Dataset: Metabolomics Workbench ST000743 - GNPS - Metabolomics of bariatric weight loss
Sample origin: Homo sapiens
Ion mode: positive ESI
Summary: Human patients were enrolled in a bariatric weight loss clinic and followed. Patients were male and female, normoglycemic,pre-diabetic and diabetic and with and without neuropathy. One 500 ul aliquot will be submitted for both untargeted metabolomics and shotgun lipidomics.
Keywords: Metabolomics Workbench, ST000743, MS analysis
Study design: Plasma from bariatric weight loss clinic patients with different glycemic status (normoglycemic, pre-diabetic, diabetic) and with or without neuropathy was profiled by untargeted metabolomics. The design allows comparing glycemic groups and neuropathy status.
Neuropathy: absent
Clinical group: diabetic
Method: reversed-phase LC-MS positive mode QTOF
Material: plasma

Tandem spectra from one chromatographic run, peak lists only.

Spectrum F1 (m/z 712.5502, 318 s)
STRONG: 184.073 664.463 701.559
WEAK: 59.061 500.488 540.468 540.487 653.455 683.016 702.552 710.253

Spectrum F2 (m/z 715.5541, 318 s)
STRONG: 524.507 648.509 664.467 707.575 715.563
WEAK: 437.194 540.474 540.488 648.468 656.428 697.530 697.542 707.610 708.594

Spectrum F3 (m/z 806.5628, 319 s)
STRONG: 724.546 806.558
WEAK: 184.073 537.332 541.483 621.455 650.460 661.475 665.441 665.477 723.530 723.569 747.482 748.554

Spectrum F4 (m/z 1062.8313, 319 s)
STRONG: 664.445 665.477 701.570 702.575 723.531 723.556 1062.827
WEAK: 664.487 701.539 723.581 724.511 724.544 822.536 1004.629

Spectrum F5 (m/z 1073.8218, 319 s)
STRONG: 723.542 724.548 1073.817
WEAK: 540.488 664.452 664.484 665.474 665.487

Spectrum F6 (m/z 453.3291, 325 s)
STRONG: 102.129 187.036 435.388
WEAK: 59.063 137.138 318.209 333.003 395.233 407.356 418.340 421.385 435.342 435.373 436.382

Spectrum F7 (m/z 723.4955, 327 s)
STRONG: 540.475 664.469
WEAK: 184.072

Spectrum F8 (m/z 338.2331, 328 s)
STRONG: 59.062 60.063 321.316
WEAK: 57.072 60.084 81.070 83.085 88.110 202.053 256.267 296.297 303.296 303.315 321.270

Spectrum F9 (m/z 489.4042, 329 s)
STRONG: 317.122 489.405
WEAK: 59.061 167.070 204.988

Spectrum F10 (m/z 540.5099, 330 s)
STRONG: 523.467 540.514
WEAK: 59.063 102.129 253.120 459.420 473.443 505.429 505.468 510.212 523.417

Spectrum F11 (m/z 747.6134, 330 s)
STRONG: 184.074 689.564 747.607
WEAK: 301.147 469.339 671.556

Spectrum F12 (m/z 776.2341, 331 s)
STRONG: 184.074 355.074 371.105 445.123 593.456 717.448 776.235
WEAK: 281.054 341.014 429.096 503.114 571.479 741.203 749.565

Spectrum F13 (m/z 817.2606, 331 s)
STRONG: 219.175 759.561 800.511 817.260
WEAK: 59.063 179.111 184.075 491.302 632.348 744.482 758.535 758.597 759.586 776.506

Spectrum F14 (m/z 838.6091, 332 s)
STRONG: 780.557 838.610
WEAK: 184.073

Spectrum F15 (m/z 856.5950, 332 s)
STRONG: 798.570 856.591
WEAK: 71.063 184.073 673.515 711.520 713.539 749.543 755.557 794.526 796.485 796.554 798.616 825.500

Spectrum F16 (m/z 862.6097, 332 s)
STRONG: 804.560 862.602
WEAK: 184.074 584.485 585.539 602.531 777.507 777.574 780.555 802.550 803.459 845.481 845.527 845.572

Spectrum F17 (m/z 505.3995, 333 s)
STRONG: 59.062 447.392 487.471

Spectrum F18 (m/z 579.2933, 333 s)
STRONG: 301.140 579.302
WEAK: 300.191 508.469 525.485 544.478 561.508 562.491

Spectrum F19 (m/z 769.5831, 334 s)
STRONG: 184.074 586.514 710.419 711.543 752.563
WEAK: 162.958 185.075 310.315 311.316 586.540 652.492 709.410 710.456 710.487

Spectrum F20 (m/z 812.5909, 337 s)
STRONG: 184.074 754.540
WEAK: 502.348 626.527 693.448 695.445 752.523 794.608 795.464

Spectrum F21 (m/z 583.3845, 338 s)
STRONG: 219.174 583.392
WEAK: 59.063 132.140 163.108 203.140 203.155 548.512 566.385 566.474 566.500 581.567

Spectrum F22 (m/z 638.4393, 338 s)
STRONG: 509.188 565.250 621.310 638.433
WEAK: 88.113 215.142 223.057 271.209 279.114 335.179 433.152 453.117 619.291 619.344

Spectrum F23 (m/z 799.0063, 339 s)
STRONG: 167.034 184.070 279.164 391.268 391.285 408.316
WEAK: 149.015 149.028 219.171 392.275 769.013

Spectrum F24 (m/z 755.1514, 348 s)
STRONG: 184.073 185.078 707.628 725.565 727.563
WEAK: 124.995 726.552 726.571

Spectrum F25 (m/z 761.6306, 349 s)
STRONG: 184.073 703.577 761.627

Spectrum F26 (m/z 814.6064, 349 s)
STRONG: 756.556 814.607
WEAK: 184.073

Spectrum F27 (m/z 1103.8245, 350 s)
STRONG: 666.486 725.556 726.570 1103.832
WEAK: 542.486 667.483 703.556 703.583 726.542 778.532 779.515 779.537 779.567 802.534

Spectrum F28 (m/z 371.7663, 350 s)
STRONG: 162.947 264.271 362.263 371.767
WEAK: 118.922 129.057 222.013 223.036 241.180 265.273 295.209 355.097 355.110 362.754

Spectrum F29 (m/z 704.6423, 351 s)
STRONG: 184.073 185.076 686.569
WEAK: 86.097 104.108 125.000 166.063 184.963 503.501 627.499 702.333

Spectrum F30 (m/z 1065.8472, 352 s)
STRONG: 703.577 725.546 725.573 1065.851
WEAK: 184.075 542.479 666.476 666.503 704.547 704.576 704.598 714.556 726.555

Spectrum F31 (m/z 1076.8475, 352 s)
STRONG: 725.560 1076.840
WEAK: 542.483 542.508 666.485 666.514 719.474 726.565 726.583 1073.418

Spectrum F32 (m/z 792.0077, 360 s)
STRONG: 369.354 370.356 404.389 405.394 778.539 779.545
WEAK: 595.471 621.488 622.496 719.466 720.460 745.487 746.488 751.567

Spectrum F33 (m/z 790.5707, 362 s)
STRONG: 732.558
WEAK: 184.073 369.355 404.391 649.516 649.546 731.470 751.582

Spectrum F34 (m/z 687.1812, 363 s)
STRONG: 355.072 356.074 372.105 392.286 670.146 687.185
WEAK: 149.024 207.032 224.065 279.156 280.164 281.064 371.109 546.504

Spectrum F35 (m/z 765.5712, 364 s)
STRONG: 184.073 624.508
WEAK: 185.074 580.544 623.506 706.587 707.544 707.585 707.612

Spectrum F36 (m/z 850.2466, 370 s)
STRONG: 355.068 371.098 850.251
WEAK: 184.074 266.995 281.052 341.021 429.090 445.114 503.103 519.146 792.570 806.550 815.206

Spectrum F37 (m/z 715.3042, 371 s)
STRONG: 184.073 574.498
WEAK: 185.081 573.479

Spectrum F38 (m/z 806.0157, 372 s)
STRONG: 184.073
WEAK: 125.000 600.508 621.474 622.491 623.491 746.488 747.500 782.576 803.980 804.014

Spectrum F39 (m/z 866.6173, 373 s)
STRONG: 783.575 808.578 866.618
WEAK: 184.073 185.076 589.555 625.525 781.094 782.570 782.607 783.691 806.565 807.585 849.582

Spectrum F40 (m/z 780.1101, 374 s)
STRONG: 184.073 597.490 721.481 758.573 759.569 760.578
WEAK: 146.982 185.076 575.508

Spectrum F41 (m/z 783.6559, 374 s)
STRONG: 184.073 185.075
WEAK: 86.097 125.000 496.342 497.343 781.077

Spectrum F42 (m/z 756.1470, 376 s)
STRONG: 184.073
WEAK: 125.004 184.097 754.146

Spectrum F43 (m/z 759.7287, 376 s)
STRONG: 184.073 185.075 757.155
WEAK: 86.097 125.000 166.063 184.857 184.963 496.341 497.344 503.332 576.506

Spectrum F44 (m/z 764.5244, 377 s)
STRONG: 579.537 623.505 764.532

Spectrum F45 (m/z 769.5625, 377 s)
STRONG: 580.540 758.570
WEAK: 184.073 327.290 579.534 597.484 721.478 752.554 759.576

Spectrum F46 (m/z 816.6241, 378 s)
STRONG: 758.573 816.625
WEAK: 184.073

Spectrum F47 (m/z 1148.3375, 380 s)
STRONG: 758.569 780.553 1148.346
WEAK: 184.072 597.491 597.517 721.467 721.494 759.579 781.549 781.584 784.587

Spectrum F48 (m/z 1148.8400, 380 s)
STRONG: 758.572 759.570 780.548 781.552 1148.841
WEAK: 184.075 597.505 721.468 759.610 780.503 782.565 784.592 785.620 1020.682

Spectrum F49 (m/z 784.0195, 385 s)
STRONG: 184.074
WEAK: 86.098 125.001 185.076 522.358 782.086

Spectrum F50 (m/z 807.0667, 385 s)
STRONG: 184.073 601.520 602.524 623.505 624.512 747.496 748.503 807.067
WEAK: 146.983 185.077 784.567 784.612 786.610 804.020

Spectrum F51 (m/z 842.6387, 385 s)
STRONG: 784.588 842.640
WEAK: 184.074

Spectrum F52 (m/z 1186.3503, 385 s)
STRONG: 780.555 784.593 806.572 807.573 1186.354
WEAK: 184.076 758.576 780.602 781.557 782.562 785.574 804.552 808.581 830.570

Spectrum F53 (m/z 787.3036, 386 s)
STRONG: 184.073 185.076 186.078
WEAK: 125.000 187.080 785.085

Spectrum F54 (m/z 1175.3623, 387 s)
STRONG: 780.560 784.587 785.586 786.607 806.566 807.582 808.572 1175.362
WEAK: 748.503 758.556 758.584 781.530 782.578 807.546

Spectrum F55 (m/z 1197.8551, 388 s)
STRONG: 806.570 1197.858
WEAK: 780.547 784.573 784.610 785.591 792.575 792.589 804.568 807.559 807.606 808.605 830.615 831.546

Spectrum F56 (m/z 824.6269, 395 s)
STRONG: 184.072 766.576
WEAK: 185.076

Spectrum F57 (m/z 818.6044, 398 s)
STRONG: 184.074 760.587 818.608
WEAK: 815.994

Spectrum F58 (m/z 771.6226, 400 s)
STRONG: 184.072 760.586
WEAK: 185.076 186.078 577.521 599.502 723.498 761.586

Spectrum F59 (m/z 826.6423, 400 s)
STRONG: 768.589 826.645
WEAK: 184.073

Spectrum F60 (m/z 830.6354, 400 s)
STRONG: 184.073 772.586
WEAK: 185.078 466.348 467.368 483.378 625.525 637.479 647.487 647.505 743.569 760.582 771.495 771.544

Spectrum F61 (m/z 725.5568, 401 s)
STRONG: 361.275 362.278 364.262 365.265 584.514
WEAK: 203.179 266.285 267.290 279.269 280.272 484.284 485.288 583.505 707.521

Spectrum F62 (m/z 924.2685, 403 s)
STRONG: 355.071 371.102 429.091 924.272
WEAK: 223.060 267.002 281.051 341.016 445.119 503.104 519.130 782.574 810.607 889.235

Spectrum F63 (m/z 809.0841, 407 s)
STRONG: 184.074 625.519 626.521 749.517 750.517 760.591 761.584 782.565
WEAK: 146.981 603.543 604.546 749.487 783.571 809.084

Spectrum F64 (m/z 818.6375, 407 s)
STRONG: 184.074 760.587

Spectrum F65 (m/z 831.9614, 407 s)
STRONG: 184.073 648.579 649.518 772.563 773.501 773.533 810.598 811.601 812.614
WEAK: 185.077 648.548 744.577 773.601 810.557

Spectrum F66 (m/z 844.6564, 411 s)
STRONG: 786.602 844.651
WEAK: 184.072

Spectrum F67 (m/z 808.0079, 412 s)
STRONG: 184.074 625.515 749.511 786.602 787.606 788.605
WEAK: 146.980 185.076 465.237 524.296 524.377 603.532 652.532 787.562

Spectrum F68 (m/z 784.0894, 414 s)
STRONG: 184.074
WEAK: 125.001 185.078 186.078 522.360 526.318 724.500 758.563

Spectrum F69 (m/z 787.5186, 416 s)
STRONG: 184.073 185.075 785.095
WEAK: 86.098 125.000 184.962 503.331 524.372 525.374 604.539

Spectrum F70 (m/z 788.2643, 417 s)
STRONG: 184.073 185.076
WEAK: 86.098 125.000 186.077 786.087

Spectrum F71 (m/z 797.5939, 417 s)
STRONG: 184.073 786.602
WEAK: 185.076 625.514 749.508

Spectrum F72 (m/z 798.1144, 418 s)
STRONG: 184.073 786.594 787.601
WEAK: 125.000 146.981 185.076 506.357 603.531 625.518 626.525 627.533 749.511 750.508 788.609

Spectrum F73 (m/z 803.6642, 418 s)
STRONG: 803.657
WEAK: 184.073 185.074 219.175 413.262 465.347 604.541 743.619 744.600 745.591 785.644 786.573 786.602 796.586

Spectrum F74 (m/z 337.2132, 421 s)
STRONG: 59.062 337.216
WEAK: 279.102

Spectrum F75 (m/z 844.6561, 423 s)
STRONG: 786.601 844.648
WEAK: 184.073

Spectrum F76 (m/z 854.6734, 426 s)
STRONG: 575.523 576.527 796.620 854.664
WEAK: 184.074 574.502 574.528 795.519 795.598

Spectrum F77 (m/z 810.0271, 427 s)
STRONG: 184.073 750.512
WEAK: 125.001 185.076 604.532 625.519 626.523 626.566 751.523 784.588 807.623 807.998

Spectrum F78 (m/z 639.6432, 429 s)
STRONG: 88.113 534.519 622.313 639.637
WEAK: 264.263 270.279 282.287 283.259 311.316 312.295 510.212 534.555 552.532 621.621

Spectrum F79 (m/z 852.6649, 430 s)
STRONG: 794.608 852.653
WEAK: 184.073 574.522 579.537 765.606 784.594

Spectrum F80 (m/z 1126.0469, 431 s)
STRONG: 574.510 1126.031 1126.059

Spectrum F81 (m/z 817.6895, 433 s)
STRONG: 184.073 759.636 817.677
WEAK: 185.078 465.340 655.610 758.519 760.596 761.595 799.664 799.703 815.060

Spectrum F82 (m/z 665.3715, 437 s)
STRONG: 215.142 567.267 605.316 623.324 665.377
WEAK: 159.077 259.068 271.203 279.110 297.125 361.093 511.198 549.245 648.557

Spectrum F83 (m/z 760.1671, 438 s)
STRONG: 184.073
WEAK: 124.999 185.077

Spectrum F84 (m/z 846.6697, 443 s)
STRONG: 788.618 846.659
WEAK: 184.073

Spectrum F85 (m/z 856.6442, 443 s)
STRONG: 856.645
WEAK: 184.073 797.626 798.635

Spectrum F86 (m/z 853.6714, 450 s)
STRONG: 853.672
WEAK: 184.074 575.528 612.566 670.611 736.560 793.526 794.526 794.599 795.631 836.613 850.917

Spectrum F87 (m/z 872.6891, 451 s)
STRONG: 814.634
WEAK: 184.073 813.573

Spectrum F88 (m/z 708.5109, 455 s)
STRONG: 607.394 663.453 708.511
WEAK: 327.081 383.160 439.204 495.266 551.330 667.236 673.615 706.243

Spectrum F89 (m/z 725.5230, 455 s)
STRONG: 609.401 664.459 665.461 725.521
WEAK: 384.146 496.273 497.272 552.332 553.336 553.357 608.389 608.408 663.462 666.490

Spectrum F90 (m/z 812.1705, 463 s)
STRONG: 184.074 628.593 750.583 752.588 753.593 787.669 788.677 809.652 810.656 812.164
WEAK: 185.076 627.591 652.609 776.599

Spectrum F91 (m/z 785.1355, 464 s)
STRONG: 184.073
WEAK: 86.095 124.998 185.070 602.530 643.588 644.611 760.596 781.595 782.557
